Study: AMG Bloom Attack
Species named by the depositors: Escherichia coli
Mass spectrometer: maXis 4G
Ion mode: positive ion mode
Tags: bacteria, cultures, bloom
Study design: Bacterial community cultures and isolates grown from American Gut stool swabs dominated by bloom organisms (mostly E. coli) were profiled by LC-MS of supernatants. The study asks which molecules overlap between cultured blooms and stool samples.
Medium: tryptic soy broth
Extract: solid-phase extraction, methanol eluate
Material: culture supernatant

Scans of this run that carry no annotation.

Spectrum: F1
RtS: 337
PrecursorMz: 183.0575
peakList:
- [98.0656, 13]
- [114.9193, 9]
- [127.0834, 15]
- [128.0768, 15]
- [129.0184, 13]
- [133.9361, 16]
- [138.0178, 24]
- [138.0843, 18]
- [153.0492, 10]
- [155.0711, 45]
- [155.9261, 13]
- [161.9487, 8]
- [164.0220, 36]
- [165.0197, 19]
- [165.0499, 25]
- [171.9268, 18]
- [179.8648, 16]
- [179.9577, 15]
- [183.0549, 100]

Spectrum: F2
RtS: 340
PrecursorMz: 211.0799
peakList:
- [86.0677, 12]
- [96.0502, 1]
- [98.0324, 7]
- [110.0282, 2]
- [112.0135, 1]
- [114.0588, 5]
- [125.0310, 1]
- [126.0492, 1]
- [128.9469, 2]
- [137.0368, 2]
- [138.0884, 6]
- [139.0870, 3]
- [152.0568, 1]
- [154.0262, 10]
- [155.1049, 7]
- [167.1043, 2]
- [175.0858, 2]
- [183.0912, 3]
- [183.1688, 2]
- [193.0349, 1]
- [198.0278, 1]
- [211.0797, 100]

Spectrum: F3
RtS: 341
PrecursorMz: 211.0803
peakList:
- [83.0590, 2]
- [86.0690, 10]
- [87.0733, 1]
- [97.0332, 1]
- [98.0294, 11]
- [114.0580, 3]
- [125.0292, 2]
- [127.0482, 1]
- [137.0318, 1]
- [138.0852, 1]
- [139.0972, 2]
- [154.0264, 7]
- [155.0330, 3]
- [156.1148, 1]
- [161.9610, 2]
- [168.0230, 1]
- [168.0813, 1]
- [183.0690, 1]
- [183.0920, 4]
- [195.0494, 1]
- [209.0733, 1]
- [211.0813, 100]

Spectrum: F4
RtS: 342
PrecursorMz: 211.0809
peakList:
- [86.0698, 27]
- [87.0715, 1]
- [89.8726, 2]
- [98.0264, 4]
- [114.0572, 2]
- [123.0490, 1]
- [126.0342, 2]
- [126.0815, 1]
- [127.0501, 2]
- [138.0814, 3]
- [138.0994, 2]
- [151.0457, 1]
- [153.0161, 1]
- [154.0278, 4]
- [155.0965, 1]
- [166.0667, 1]
- [180.0051, 1]
- [183.0941, 10]
- [184.0979, 1]
- [195.0692, 1]
- [209.0679, 2]
- [211.0807, 100]

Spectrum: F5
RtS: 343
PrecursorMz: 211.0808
peakList:
- [83.0603, 1]
- [84.9333, 1]
- [86.0693, 11]
- [98.0154, 1]
- [98.0299, 4]
- [99.0347, 2]
- [114.0551, 5]
- [125.0326, 1]
- [127.0507, 3]
- [129.0663, 1]
- [130.9588, 1]
- [137.0312, 1]
- [138.0753, 2]
- [138.0917, 3]
- [154.0275, 6]
- [155.1165, 2]
- [156.0757, 2]
- [165.0804, 1]
- [168.0252, 1]
- [168.1037, 1]
- [183.0951, 10]
- [211.0808, 100]

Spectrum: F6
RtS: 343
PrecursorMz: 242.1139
peakList:
- [78.9603, 4]
- [85.0055, 4]
- [86.0695, 7]
- [109.0428, 3]
- [113.0756, 6]
- [125.0348, 4]
- [129.0633, 4]
- [130.0094, 5]
- [141.0284, 7]
- [141.0613, 8]
- [148.0631, 4]
- [152.0957, 3]
- [176.8750, 3]
- [197.0726, 6]
- [197.9410, 5]
- [220.0412, 4]
- [224.9877, 4]
- [225.0379, 4]
- [225.0927, 52]
- [226.0928, 12]
- [239.0787, 4]
- [242.1131, 100]

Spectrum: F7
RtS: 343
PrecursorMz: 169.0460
peakList:
- [98.0308, 9]
- [98.0654, 13]
- [113.0727, 10]
- [121.0402, 5]
- [123.9996, 14]
- [124.0396, 13]
- [125.0342, 8]
- [126.0516, 13]
- [138.0100, 11]
- [140.0822, 12]
- [140.9027, 10]
- [141.0587, 44]
- [143.0791, 9]
- [149.0427, 11]
- [155.0185, 12]
- [162.9602, 14]
- [169.0453, 100]

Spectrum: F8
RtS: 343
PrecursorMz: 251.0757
peakList:
- [81.0181, 20]
- [82.0256, 20]
- [83.0345, 20]
- [84.0533, 19]
- [86.0729, 27]
- [93.0387, 25]
- [99.0344, 16]
- [110.0370, 100]
- [111.0356, 16]
- [116.9504, 16]
- [125.0325, 14]
- [136.0338, 20]
- [166.0096, 16]
- [178.0805, 32]
- [200.9509, 11]
- [206.0633, 10]
- [223.0914, 64]
- [229.9665, 22]
- [230.9506, 15]
- [238.2883, 21]

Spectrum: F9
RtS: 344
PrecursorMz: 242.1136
peakList:
- [84.0547, 9]
- [86.0729, 8]
- [112.0359, 5]
- [113.0815, 5]
- [128.0271, 4]
- [141.0576, 18]
- [152.0981, 10]
- [153.0570, 5]
- [154.0262, 12]
- [177.9863, 4]
- [180.0474, 5]
- [181.0403, 6]
- [196.9471, 4]
- [197.0743, 7]
- [198.1129, 4]
- [209.0243, 5]
- [217.0632, 5]
- [225.0589, 5]
- [225.0914, 51]
- [226.0919, 5]
- [230.0400, 5]
- [242.1146, 100]

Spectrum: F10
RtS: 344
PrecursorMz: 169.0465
peakList:
- [108.0370, 6]
- [121.0377, 8]
- [122.0499, 15]
- [125.0708, 9]
- [125.9929, 8]
- [129.9411, 8]
- [137.0701, 8]
- [138.0668, 6]
- [141.0561, 12]
- [142.0599, 15]
- [149.9065, 6]
- [151.0392, 25]
- [162.0239, 8]
- [164.9537, 14]
- [169.0460, 100]

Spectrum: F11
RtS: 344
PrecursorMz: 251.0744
peakList:
- [82.0291, 5]
- [84.0180, 7]
- [86.0713, 5]
- [110.0370, 16]
- [110.1456, 5]
- [113.9736, 7]
- [121.0052, 6]
- [123.0155, 4]
- [125.0323, 5]
- [147.0341, 8]
- [156.0295, 5]
- [166.0117, 12]
- [176.9546, 4]
- [178.0820, 10]
- [181.9173, 5]
- [193.9912, 5]
- [195.0825, 6]
- [211.0928, 8]
- [218.9901, 10]
- [229.0960, 6]
- [233.0571, 5]
- [251.0744, 100]

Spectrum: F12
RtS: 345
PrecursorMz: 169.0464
peakList:
- [98.0262, 5]
- [98.0666, 9]
- [122.0395, 8]
- [125.9949, 9]
- [126.0368, 5]
- [130.9585, 6]
- [139.0682, 10]
- [141.0591, 8]
- [151.0758, 7]
- [152.0578, 9]
- [169.0452, 100]
